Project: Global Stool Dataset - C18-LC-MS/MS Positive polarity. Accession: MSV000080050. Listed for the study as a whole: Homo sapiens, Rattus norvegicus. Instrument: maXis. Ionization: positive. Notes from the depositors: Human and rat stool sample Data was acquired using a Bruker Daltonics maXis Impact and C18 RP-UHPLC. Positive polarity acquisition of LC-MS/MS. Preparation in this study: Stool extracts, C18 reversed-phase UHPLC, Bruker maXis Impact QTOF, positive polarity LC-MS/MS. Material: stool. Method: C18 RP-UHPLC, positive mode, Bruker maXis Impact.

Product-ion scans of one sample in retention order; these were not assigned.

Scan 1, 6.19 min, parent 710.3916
• 166.086, 7
• 180.102, 41
• 293.124, 7
• 294.131, 8
• 331.166, 12
• 343.165, 92
• 344.168, 21
• 345.179, 7
• 404.217, 11
• 456.248, 20
• 457.251, 11
• 459.211, 7
• 460.224, 8
• 468.250, 25
• 469.257, 10
• 583.287, 7
• 585.308, 100
• 586.309, 39
• 587.314, 12
• 593.336, 7
• 595.344, 8
• 710.391, 31

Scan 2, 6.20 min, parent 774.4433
• 121.066, 25
• 180.099, 79
• 291.169, 14
• 315.179, 17
• 335.200, 15
• 345.180, 22
• 355.263, 15
• 357.180, 83
• 358.184, 26
• 360.176, 15
• 419.217, 16
• 468.256, 15
• 482.261, 28
• 483.269, 15
• 486.274, 15
• 593.335, 23
• 595.345, 17
• 596.353, 20
• 647.336, 17
• 649.361, 73
• 650.360, 49
• 774.444, 100

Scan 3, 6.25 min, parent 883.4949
• 180.101, 20
• 211.144, 15
• 239.138, 13
• 343.163, 22
• 351.086, 12
• 466.233, 22
• 467.237, 17
• 468.248, 12
• 589.297, 18
• 590.306, 11
• 591.315, 64
• 592.318, 25
• 593.333, 20
• 595.349, 25
• 596.352, 27
• 633.326, 18
• 634.333, 11
• 758.412, 29
• 759.416, 21
• 760.426, 29
• 881.482, 26
• 883.497, 100

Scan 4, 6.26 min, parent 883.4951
• 180.102, 27
• 211.145, 15
• 239.142, 16
• 263.141, 14
• 343.164, 28
• 344.170, 12
• 466.233, 35
• 468.251, 14
• 591.316, 67
• 592.322, 20
• 593.329, 19
• 595.347, 21
• 596.349, 19
• 633.327, 21
• 634.333, 15
• 686.402, 13
• 758.413, 23
• 759.417, 19
• 760.424, 20
• 761.430, 13
• 881.476, 34
• 883.495, 100

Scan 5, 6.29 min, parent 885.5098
• 180.101, 10
• 303.166, 4
• 343.166, 15
• 466.232, 9
• 468.248, 11
• 590.301, 4
• 591.316, 13
• 592.318, 9
• 593.332, 14
• 594.334, 4
• 595.347, 4
• 633.327, 6
• 634.327, 5
• 635.340, 5
• 758.408, 13
• 759.417, 10
• 760.426, 15
• 761.429, 9
• 881.483, 6
• 882.479, 7
• 883.494, 49
• 885.511, 100

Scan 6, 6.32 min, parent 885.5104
• 180.100, 9
• 343.165, 22
• 344.165, 6
• 466.232, 8
• 467.237, 5
• 468.248, 18
• 469.252, 6
• 591.317, 14
• 592.318, 5
• 593.331, 12
• 594.337, 6
• 596.348, 3
• 633.328, 6
• 634.338, 5
• 758.409, 10
• 759.413, 10
• 760.425, 18
• 761.427, 10
• 881.470, 4
• 882.481, 7
• 883.495, 41
• 885.511, 100

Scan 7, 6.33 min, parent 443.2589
• 107.084, 9
• 108.080, 17
• 119.083, 11
• 124.075, 25
• 126.091, 38
• 152.056, 17
• 164.070, 12
• 166.087, 15
• 168.101, 30
• 179.075, 9
• 180.103, 30
• 181.105, 11
• 269.126, 10
• 288.145, 11
• 311.126, 10
• 318.167, 12
• 343.164, 100
• 344.171, 31
• 345.178, 11
• 376.201, 18
• 377.195, 15
• 441.283, 13

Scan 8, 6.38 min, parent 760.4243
• 177.054, 3
• 180.101, 13
• 293.181, 3
• 305.182, 4
• 343.165, 100
• 344.166, 24
• 345.165, 5
• 456.246, 5
• 457.246, 3
• 466.238, 3
• 468.246, 35
• 469.251, 9
• 584.260, 4
• 595.347, 3
• 760.429, 20

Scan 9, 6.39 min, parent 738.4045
• 126.093, 6
• 147.116, 3
• 167.100, 3
• 168.100, 5
• 180.101, 100
• 181.103, 12
• 289.152, 5
• 293.186, 6
• 303.172, 5
• 305.187, 10
• 306.189, 4
• 307.129, 6
• 344.168, 7
• 345.175, 5
• 434.227, 23
• 435.231, 12
• 468.247, 5
• 470.259, 6
• 593.330, 5
• 595.348, 10
• 596.350, 3
• 738.395, 4

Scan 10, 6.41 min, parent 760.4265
• 116.071, 6
• 129.101, 4
• 136.073, 4
• 150.094, 5
• 180.100, 12
• 301.154, 4
• 331.167, 4
• 341.133, 5
• 343.164, 100
• 344.167, 24
• 346.177, 8
• 347.165, 5
• 456.245, 4
• 460.216, 5
• 466.237, 5
• 468.248, 39
• 469.251, 13
• 470.262, 5
• 595.349, 4
• 635.339, 5
• 758.430, 5
• 760.423, 37

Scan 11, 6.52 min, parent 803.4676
• 124.072, 14
• 148.111, 21
• 149.115, 14
• 166.086, 16
• 180.101, 99
• 181.106, 18
• 209.129, 28
• 303.171, 100
• 304.174, 35
• 305.185, 16
• 374.209, 22
• 387.214, 23
• 388.220, 15
• 499.285, 18
• 501.310, 13
• 511.288, 40
• 512.299, 16
• 513.301, 41
• 514.310, 14
• 593.331, 17
• 595.347, 17
• 678.389, 14

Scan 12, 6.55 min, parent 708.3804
• 180.100, 22
• 291.132, 18
• 343.161, 32
• 344.171, 31
• 345.180, 27
• 416.214, 18
• 456.182, 20
• 468.248, 24
• 469.257, 16
• 470.263, 58
• 471.267, 26
• 580.267, 28
• 581.269, 18
• 583.286, 28
• 584.294, 23
• 593.332, 50
• 594.336, 26
• 595.348, 100
• 596.349, 57
• 705.349, 32
• 706.352, 22
• 708.373, 30

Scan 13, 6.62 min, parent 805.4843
• 126.092, 6
• 148.111, 39
• 165.139, 9
• 180.101, 100
• 181.103, 11
• 209.128, 31
• 210.122, 6
• 291.171, 5
• 293.185, 14
• 303.169, 7
• 305.185, 32
• 306.187, 14
• 388.221, 21
• 389.221, 5
• 501.307, 15
• 502.308, 8
• 511.295, 6
• 513.307, 64
• 514.310, 25
• 593.331, 7
• 595.348, 13
• 617.328, 6

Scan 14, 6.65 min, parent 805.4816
• 126.091, 10
• 148.111, 23
• 180.101, 100
• 181.102, 14
• 209.124, 23
• 210.111, 13
• 293.183, 11
• 305.184, 36
• 306.182, 11
• 344.181, 10
• 387.191, 7
• 388.218, 12
• 468.290, 9
• 501.303, 7
• 502.295, 9
• 513.307, 44
• 514.307, 7
• 525.246, 8
• 548.215, 7
• 571.271, 9
• 595.347, 19
• 617.328, 11

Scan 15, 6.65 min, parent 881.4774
• 166.084, 11
• 177.055, 10
• 180.099, 14
• 304.168, 9
• 343.165, 12
• 344.166, 9
• 456.244, 12
• 466.233, 35
• 467.234, 20
• 468.249, 25
• 591.313, 31
• 592.317, 12
• 593.330, 27
• 631.309, 18
• 634.322, 10
• 756.396, 19
• 757.399, 29
• 758.407, 22
• 759.417, 19
• 760.433, 14
• 879.462, 29
• 881.478, 100

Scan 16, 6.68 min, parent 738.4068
• 111.080, 4
• 138.090, 5
• 166.084, 4
• 168.100, 7
• 169.102, 5
• 180.101, 100
• 181.104, 19
• 229.135, 4
• 292.115, 3
• 293.186, 4
• 303.170, 5
• 305.185, 9
• 309.144, 5
• 317.211, 4
• 321.145, 4
• 434.226, 33
• 435.230, 14
• 447.208, 4
• 449.257, 4
• 595.344, 6
• 705.346, 4
• 736.388, 4

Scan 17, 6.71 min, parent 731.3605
• 166.087, 15
• 168.101, 18
• 180.101, 33
• 190.081, 9
• 202.082, 27
• 299.143, 11
• 303.171, 17
• 315.169, 14
• 335.201, 10
• 368.164, 9
• 409.231, 9
• 439.183, 15
• 448.249, 9
• 492.245, 28
• 493.250, 20
• 573.350, 10
• 596.338, 11
• 615.317, 24
• 616.318, 11
• 617.333, 100
• 618.334, 46
• 619.335, 15

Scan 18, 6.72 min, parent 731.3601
• 116.066, 11
• 166.086, 16
• 175.113, 13
• 180.102, 33
• 202.081, 12
• 303.170, 14
• 315.171, 13
• 323.191, 13
• 327.164, 18
• 356.127, 12
• 367.162, 20
• 437.253, 12
• 439.184, 16
• 464.225, 15
• 470.265, 11
• 492.247, 46
• 493.245, 12
• 493.253, 13
• 595.351, 13
• 615.306, 28
• 617.328, 100
• 618.331, 43

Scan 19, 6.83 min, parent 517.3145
• 95.086, 17
• 126.092, 18
• 129.071, 18
• 133.103, 18
• 140.070, 16
• 165.057, 16
• 166.084, 24
• 168.102, 18
• 171.118, 19
• 180.102, 32
• 189.087, 22
• 233.143, 16
• 255.209, 17
• 299.152, 17
• 347.185, 17
• 353.244, 17
• 427.259, 16
• 463.196, 16
• 485.279, 16
• 515.297, 25
• 515.339, 23
• 517.312, 100

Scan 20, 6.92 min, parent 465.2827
• 105.070, 23
• 107.047, 20
• 119.084, 33
• 133.065, 26
• 136.076, 20
• 159.079, 24
• 161.133, 24
• 171.117, 21
• 175.112, 20
• 180.099, 34
• 181.105, 19
• 191.106, 25
• 201.125, 24
• 270.160, 20
• 293.147, 22
• 299.179, 24
• 334.180, 19
• 349.216, 18
• 401.139, 18
• 444.282, 19
• 463.267, 37
• 465.282, 100

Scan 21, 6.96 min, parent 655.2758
• 119.084, 5
• 140.074, 7
• 148.112, 6
• 166.088, 7
• 168.100, 5
• 180.102, 7
• 181.103, 7
• 222.115, 5
• 238.106, 20
• 275.173, 6
• 289.162, 6
• 299.137, 5
• 321.143, 6
• 327.169, 6
• 359.156, 5
• 367.149, 6
• 468.265, 7
• 484.241, 9
• 592.317, 6
• 593.330, 6
• 597.280, 9
• 655.274, 100

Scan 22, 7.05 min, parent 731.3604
• 180.102, 11
• 190.083, 10
• 202.082, 12
• 311.138, 41
• 312.141, 21
• 315.166, 9
• 327.166, 11
• 345.182, 12
• 376.199, 11
• 436.224, 26
• 437.225, 13
• 470.264, 56
• 471.265, 35
• 472.268, 9
• 492.247, 29
• 493.244, 12
• 595.349, 100
• 596.351, 50
• 597.354, 15
• 615.315, 12
• 617.330, 73
• 618.328, 37

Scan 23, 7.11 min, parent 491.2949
• 109.100, 31
• 119.083, 43
• 133.100, 26
• 137.047, 37
• 143.086, 32
• 145.100, 53
• 147.083, 30
• 147.118, 34
• 161.133, 47
• 165.088, 25
• 179.104, 26
• 187.151, 31
• 188.148, 32
• 193.119, 30
• 219.140, 44
• 345.181, 27
• 453.344, 26
• 456.193, 28
• 470.269, 31
• 489.283, 48
• 489.322, 49
• 491.298, 100

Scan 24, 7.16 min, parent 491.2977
• 123.081, 24
• 133.103, 28
• 143.087, 43
• 147.083, 23
• 149.092, 34
• 157.104, 24
• 158.110, 25
• 159.115, 51
• 161.132, 25
• 172.097, 26
• 173.130, 28
• 177.164, 24
• 180.103, 29
• 181.100, 35
• 187.151, 30
• 233.121, 26
• 246.147, 23
• 247.168, 26
• 253.152, 32
• 473.289, 26
• 489.275, 46
• 491.297, 100

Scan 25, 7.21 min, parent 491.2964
• 121.101, 20
• 137.096, 20
• 138.092, 21
• 147.115, 27
• 149.097, 37
• 159.118, 29
• 163.110, 26
• 163.149, 24
• 165.125, 23
• 166.080, 21
• 179.139, 30
• 180.104, 26
• 189.161, 23
• 197.127, 20
• 207.134, 22
• 217.123, 27
• 219.137, 21
• 237.164, 20
• 297.138, 19
• 453.286, 22
• 489.282, 31
• 491.296, 100

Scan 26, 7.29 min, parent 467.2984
• 105.070, 31
• 109.100, 18
• 133.100, 33
• 135.082, 20
• 135.118, 35
• 137.056, 23
• 147.117, 19
• 157.102, 23
• 168.102, 28
• 173.132, 19
• 183.114, 29
• 185.137, 18
• 213.167, 22
• 227.121, 23
• 251.175, 23
• 267.137, 18
• 309.180, 19
• 407.284, 27
• 431.277, 18
• 464.260, 20
• 465.280, 27
• 467.297, 100

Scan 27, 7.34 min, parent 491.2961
• 107.085, 28
• 109.103, 21
• 133.100, 29
• 135.118, 24
• 141.067, 26
• 145.099, 30
• 149.132, 21
• 163.107, 29
• 165.093, 25
• 173.098, 21
• 173.132, 50
• 175.145, 22
• 177.165, 24
• 185.130, 28
• 187.152, 19
• 191.102, 21
• 195.121, 21
• 203.176, 22
• 309.183, 19
• 437.251, 21
• 489.283, 24
• 491.296, 100

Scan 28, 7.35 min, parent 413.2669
• 97.066, 8
• 117.069, 9
• 118.049, 11
• 121.098, 16
• 133.100, 11
• 135.113, 10
• 147.118, 12
• 158.106, 9
• 161.131, 8
• 162.130, 8
• 177.161, 9
• 183.117, 11
• 184.075, 8
• 185.153, 8
• 187.147, 9
• 191.109, 11
• 217.162, 8
• 297.220, 10
• 333.242, 8
• 343.226, 9
• 394.296, 8
• 413.266, 100

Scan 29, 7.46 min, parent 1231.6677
• 155.071, 4
• 331.134, 4
• 347.127, 4
• 349.143, 15
• 367.154, 16
• 456.216, 18
• 457.218, 5
• 508.211, 5
• 509.217, 5
• 510.226, 50
• 511.230, 22
• 512.231, 5
• 514.218, 4
• 633.295, 32
• 634.299, 11
• 635.311, 100
• 636.315, 37
• 637.318, 11
• 927.511, 4
• 939.475, 3
• 1229.646, 19
• 1231.670, 43

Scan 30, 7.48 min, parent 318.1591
• 107.086, 5
• 133.034, 4
• 133.095, 5
• 135.116, 6
• 137.059, 100
• 137.084, 5
• 138.063, 11
• 149.095, 4
• 159.112, 4
• 160.006, 4
• 171.117, 4
• 180.102, 12
• 181.044, 4
• 181.130, 4
• 182.051, 4
• 201.120, 5
• 206.053, 6
• 224.063, 6
• 225.076, 5
• 226.064, 6
• 243.153, 4
• 247.224, 4

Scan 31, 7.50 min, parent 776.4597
• 147.113, 4
• 180.101, 100
• 181.104, 9
• 183.115, 4
• 299.172, 6
• 303.169, 10
• 305.184, 15
• 327.265, 4
• 330.298, 4
• 357.278, 4
• 358.181, 4
• 359.195, 22
• 360.197, 9
• 378.212, 4
• 389.228, 4
• 389.264, 4
• 390.226, 4
• 409.258, 4
• 484.281, 78
• 484.381, 6
• 485.283, 25
• 486.287, 10

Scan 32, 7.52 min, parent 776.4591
• 120.081, 5
• 150.088, 5
• 168.099, 5
• 177.090, 4
• 180.101, 100
• 180.132, 4
• 181.104, 13
• 301.153, 5
• 303.170, 14
• 305.186, 16
• 351.212, 4
• 357.182, 8
• 359.197, 34
• 360.200, 5
• 389.243, 6
• 389.266, 5
• 409.250, 6
• 413.267, 4
• 483.265, 4
• 484.279, 74
• 485.280, 21
• 486.284, 7

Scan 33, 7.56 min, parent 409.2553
• 114.091, 23
• 119.084, 54
• 133.099, 36
• 145.100, 20
• 149.095, 20
• 157.103, 32
• 169.098, 20
• 175.115, 20
• 175.145, 27
• 185.129, 22
• 197.129, 21
• 206.055, 22
• 211.144, 26
• 223.103, 26
• 241.204, 20
• 255.210, 24
• 290.219, 22
• 309.254, 20
• 327.265, 20
• 355.263, 36
• 357.277, 29
• 409.257, 100

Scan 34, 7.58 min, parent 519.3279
• 120.082, 18
• 129.065, 18
• 143.085, 21
• 145.101, 26
• 147.116, 21
• 166.091, 22
• 177.089, 16
• 196.092, 17
• 211.151, 22
• 213.164, 15
• 261.147, 30
• 279.155, 18
• 281.179, 16
• 293.102, 16
• 315.145, 18
• 369.239, 15
• 413.237, 18
• 431.248, 16
• 447.242, 19
• 501.322, 15
• 517.313, 42
• 519.326, 100

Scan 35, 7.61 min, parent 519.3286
• 107.047, 12
• 140.068, 11
• 145.102, 13
• 157.097, 13
• 159.079, 11
• 165.090, 13
• 167.103, 11
• 168.095, 12
• 179.065, 13
• 180.104, 11
• 207.130, 12
• 259.125, 12
• 261.141, 16
• 308.117, 11
• 413.236, 12
• 421.315, 12
• 447.246, 11
• 467.314, 11
• 501.317, 11
• 517.314, 29
• 517.373, 21
• 519.327, 100

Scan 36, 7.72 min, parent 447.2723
• 107.087, 25
• 109.100, 33
• 121.105, 20
• 128.061, 19
• 131.086, 29
• 133.064, 21
• 133.099, 22
• 135.080, 20
• 135.114, 31
• 159.116, 21
• 160.076, 31
• 163.071, 24
• 173.137, 24
• 180.103, 23
• 183.118, 19
• 187.111, 36
• 187.150, 27
• 215.142, 20
• 245.148, 21
• 444.245, 21
• 445.251, 34
• 447.270, 100

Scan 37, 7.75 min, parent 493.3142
• 119.088, 32
• 133.101, 33
• 135.079, 26
• 137.060, 24
• 145.100, 27
• 159.119, 43
• 161.134, 37
• 181.100, 28
• 183.113, 29
• 185.134, 28
• 187.113, 29
• 203.144, 25
• 225.133, 32
• 235.165, 29
• 253.140, 38
• 259.179, 30
• 263.162, 63
• 313.218, 27
• 343.235, 26
• 413.240, 31
• 491.297, 32
• 493.316, 100

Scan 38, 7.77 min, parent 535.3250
• 167.107, 24
• 175.114, 23
• 177.132, 20
• 184.075, 22
• 189.092, 20
• 203.141, 20
• 224.134, 22
• 261.145, 23
• 275.128, 26
• 277.216, 20
• 387.297, 21
• 411.200, 40
• 427.257, 20
• 429.208, 36
• 430.216, 30
• 435.197, 26
• 457.258, 23
• 470.272, 20
• 532.376, 23
• 533.313, 55
• 533.356, 56
• 535.326, 100

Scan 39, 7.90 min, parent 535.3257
• 141.070, 11
• 145.101, 10
• 149.130, 8
• 159.121, 10
• 161.134, 8
• 173.132, 7
• 257.184, 9
• 265.200, 10
• 267.145, 8
• 279.164, 9
• 281.171, 7
• 293.088, 8
• 297.168, 11
• 313.162, 8
• 401.261, 9
• 431.241, 8
• 447.246, 8
• 483.321, 9
• 517.316, 9
• 533.309, 21
• 533.376, 9
• 535.326, 100

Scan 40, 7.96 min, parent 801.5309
• 337.250, 3
• 355.263, 6
• 373.279, 3
• 391.287, 4
• 392.284, 3
• 411.253, 83
• 412.256, 30
• 413.268, 100
• 414.269, 32
• 415.274, 4
• 431.280, 4
• 801.521, 3

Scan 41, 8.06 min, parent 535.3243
• 85.062, 10
• 107.051, 11
• 171.120, 12
• 219.137, 17
• 249.118, 12
• 263.157, 11
• 275.133, 12
• 277.108, 10
• 277.144, 14
• 278.144, 10
• 279.162, 10
• 281.173, 10
• 307.186, 11
• 308.210, 11
• 309.257, 13
• 384.198, 15
• 386.274, 11
• 414.222, 11
• 532.368, 16
• 533.309, 27
• 533.346, 21
• 535.323, 100

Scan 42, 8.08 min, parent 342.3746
• 110.021, 4
• 110.073, 3
• 133.103, 3
• 141.069, 3
• 147.119, 4
• 161.130, 3
• 184.208, 10
• 186.223, 14
• 187.223, 3
• 197.138, 3
• 200.198, 3
• 202.216, 8
• 224.126, 3
• 251.076, 3
• 258.107, 3
• 269.003, 4
• 281.164, 3
• 295.150, 3
• 310.163, 3
• 332.244, 3
• 334.254, 3
• 342.374, 100

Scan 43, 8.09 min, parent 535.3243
• 119.085, 17
• 124.074, 13
• 139.113, 18
• 143.075, 12
• 156.079, 13
• 180.103, 27
• 185.095, 12
• 213.127, 13
• 221.151, 12
• 227.148, 17
• 247.175, 19
• 277.139, 23
• 278.145, 19
• 281.176, 18
• 313.161, 15
• 315.232, 12
• 345.203, 12
• 355.265, 12
• 517.323, 12
• 518.313, 16
• 533.309, 26
• 535.325, 100

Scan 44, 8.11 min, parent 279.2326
• 105.072, 30
• 149.025, 31
• 189.093, 45
• 194.085, 19
• 195.091, 34
• 196.100, 39
• 197.109, 39
• 201.090, 32
• 202.099, 34
• 203.087, 21
• 204.099, 34
• 209.106, 65
• 211.104, 61
• 215.107, 21
• 216.114, 22
• 217.122, 22
• 218.116, 36
• 219.120, 22
• 227.118, 35
• 230.118, 24
• 239.116, 48
• 248.123, 100

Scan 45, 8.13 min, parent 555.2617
• 107.088, 3
• 121.103, 3
• 123.081, 3
• 135.115, 3
• 168.101, 2
• 177.128, 3
• 180.102, 2
• 199.148, 3
• 233.124, 2
• 247.171, 3
• 301.104, 2
• 351.187, 2
• 367.204, 3
• 412.192, 3
• 452.218, 4
• 496.248, 6
• 497.251, 4
• 511.237, 6
• 512.237, 5
• 513.251, 4
• 537.320, 3
• 555.262, 100

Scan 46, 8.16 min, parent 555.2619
• 133.100, 4
• 149.101, 3
• 159.080, 3
• 162.022, 3
• 181.096, 3
• 182.146, 3
• 195.137, 3
• 205.019, 3
• 229.155, 4
• 259.206, 4
• 293.261, 3
• 332.733, 3
• 452.218, 3
• 462.334, 3
• 496.247, 4
• 510.251, 3
• 511.234, 14
• 512.241, 6
• 535.285, 3
• 537.247, 4
• 553.343, 3
• 555.261, 100

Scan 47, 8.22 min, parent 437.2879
• 131.085, 20
• 147.119, 22
• 148.122, 19
• 149.097, 20
• 149.133, 30
• 161.134, 26
• 163.152, 21
• 175.147, 25
• 179.110, 19
• 191.181, 16
• 199.147, 18
• 255.212, 20
• 283.161, 22
• 288.018, 18
• 289.220, 21
• 323.187, 19
• 377.262, 20
• 383.332, 18
• 384.338, 16
• 417.349, 17
• 435.273, 28
• 437.290, 100

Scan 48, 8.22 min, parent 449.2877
• 135.080, 24
• 137.064, 17
• 139.049, 19
• 143.088, 17
• 145.100, 22
• 149.128, 19
• 157.100, 23
• 159.081, 24
• 161.132, 22
• 166.088, 17
• 193.123, 22
• 199.146, 20
• 205.152, 18
• 211.148, 22
• 217.163, 17
• 236.233, 17
• 263.163, 28
• 275.207, 20
• 281.174, 26
• 376.208, 24
• 447.269, 20
• 449.293, 100

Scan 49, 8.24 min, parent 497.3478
• 101.061, 57
• 111.043, 67
• 119.088, 77
• 133.101, 60
• 145.101, 57
• 147.117, 55
• 149.095, 100
• 159.118, 66
• 163.113, 89
• 163.147, 65
• 171.116, 57
• 187.111, 64
• 189.130, 75
• 201.125, 61
• 205.158, 86
• 205.194, 59
• 213.127, 79
• 217.159, 61
• 223.169, 65
• 249.181, 67
• 361.236, 71
• 425.310, 69

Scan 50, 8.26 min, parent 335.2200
• 99.042, 12
• 109.095, 13
• 111.043, 12
• 126.067, 13
• 131.085, 12
• 135.043, 11
• 135.120, 11
• 149.131, 11
• 161.077, 11
• 177.098, 12
• 178.009, 14
• 185.057, 11
• 191.106, 12
• 199.026, 11
• 205.107, 11
• 214.172, 12
• 244.221, 14
• 245.192, 11
• 254.120, 13
• 279.018, 12
• 280.262, 11
• 335.218, 100

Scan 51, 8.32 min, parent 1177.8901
• 339.269, 8
• 357.282, 100
• 358.284, 37
• 359.286, 4
• 375.291, 24
• 376.293, 6
• 785.595, 18
• 786.598, 7

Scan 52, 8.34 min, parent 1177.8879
• 339.268, 6
• 357.281, 100
• 358.283, 28
• 375.290, 17
• 376.294, 4
• 785.595, 9
• 786.598, 4

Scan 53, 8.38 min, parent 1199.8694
• 413.266, 13
• 414.271, 4
• 415.283, 100
• 416.285, 28
• 417.287, 5
• 433.291, 12
• 807.575, 12
• 808.576, 9

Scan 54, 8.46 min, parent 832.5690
• 155.008, 7
• 216.067, 10
• 268.264, 9
• 299.258, 100
• 300.262, 13
• 303.266, 6
• 312.159, 6
• 357.281, 18
• 379.225, 11
• 387.264, 7
• 401.344, 6
• 415.283, 7
• 422.265, 16
• 423.262, 7
• 437.198, 8
• 438.192, 13
• 440.276, 80
• 441.284, 16
• 443.246, 7
• 443.289, 7
• 517.281, 7
• 519.332, 7

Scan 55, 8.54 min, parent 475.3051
• 119.084, 43
• 131.084, 37
• 135.115, 41
• 145.102, 49
• 147.116, 45
• 149.096, 61
• 159.117, 42
• 161.131, 39
• 169.100, 31
• 173.131, 36
• 175.114, 37
• 187.145, 38
• 189.128, 34
• 191.181, 67
• 201.164, 79
• 203.181, 34
• 409.341, 35
• 415.283, 37
• 431.241, 41
• 449.258, 34
• 473.284, 52
• 475.299, 100

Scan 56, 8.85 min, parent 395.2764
• 109.102, 8
• 129.102, 6
• 149.130, 9
• 155.067, 11
• 158.836, 5
• 159.118, 12
• 161.127, 6
• 189.026, 5
• 199.085, 5
• 199.143, 5
• 223.106, 6
• 284.168, 5
• 295.196, 5
• 302.187, 5
• 313.247, 5
• 327.161, 7
• 332.304, 7
• 334.318, 9
• 351.216, 6
• 365.187, 5
• 376.324, 6
• 395.276, 100

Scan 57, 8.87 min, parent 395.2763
• 99.043, 17
• 107.090, 13
• 119.086, 17
• 135.050, 14
• 147.115, 21
• 149.097, 26
• 155.070, 28
• 159.114, 14
• 161.131, 22
• 171.117, 23
• 189.160, 23
• 199.146, 18
• 208.175, 13
• 215.135, 13
• 231.140, 15
• 264.154, 14
• 287.148, 14
• 315.167, 15
• 335.315, 17
• 356.195, 15
• 393.264, 19
• 395.277, 100

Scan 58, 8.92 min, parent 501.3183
• 109.102, 17
• 119.086, 16
• 131.087, 14
• 132.046, 9
• 147.078, 12
• 187.151, 10
• 193.121, 10
• 201.125, 14
• 201.160, 11
• 209.132, 10
• 219.137, 15
• 229.159, 12
• 232.223, 11
• 261.144, 14
• 275.183, 10
• 278.147, 11
• 358.277, 14
• 483.313, 11
• 498.372, 12
• 499.299, 20
• 499.368, 15
• 501.320, 100

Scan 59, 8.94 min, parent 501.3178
• 111.116, 13
• 119.083, 21
• 121.069, 15
• 159.118, 15
• 163.060, 13
• 177.131, 13
• 180.101, 13
• 183.115, 14
• 191.099, 14
• 203.102, 12
• 204.089, 13
• 205.083, 14
• 219.136, 16
• 225.161, 16
• 277.126, 12
• 279.155, 12
• 315.222, 16
• 335.296, 13
• 483.316, 17
• 499.297, 15
• 499.344, 15
• 501.315, 100

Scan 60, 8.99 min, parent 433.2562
• 105.070, 10
• 113.069, 8
• 133.067, 9
• 133.100, 11
• 141.065, 10
• 149.131, 9
• 159.119, 9
• 165.090, 16
• 167.108, 10
• 175.153, 11
• 219.145, 10
• 219.177, 11
• 255.208, 26
• 276.084, 9
• 332.315, 9
• 355.219, 9
• 371.325, 11
• 373.232, 11
• 413.319, 13
• 431.241, 9
• 431.355, 13
• 433.253, 100
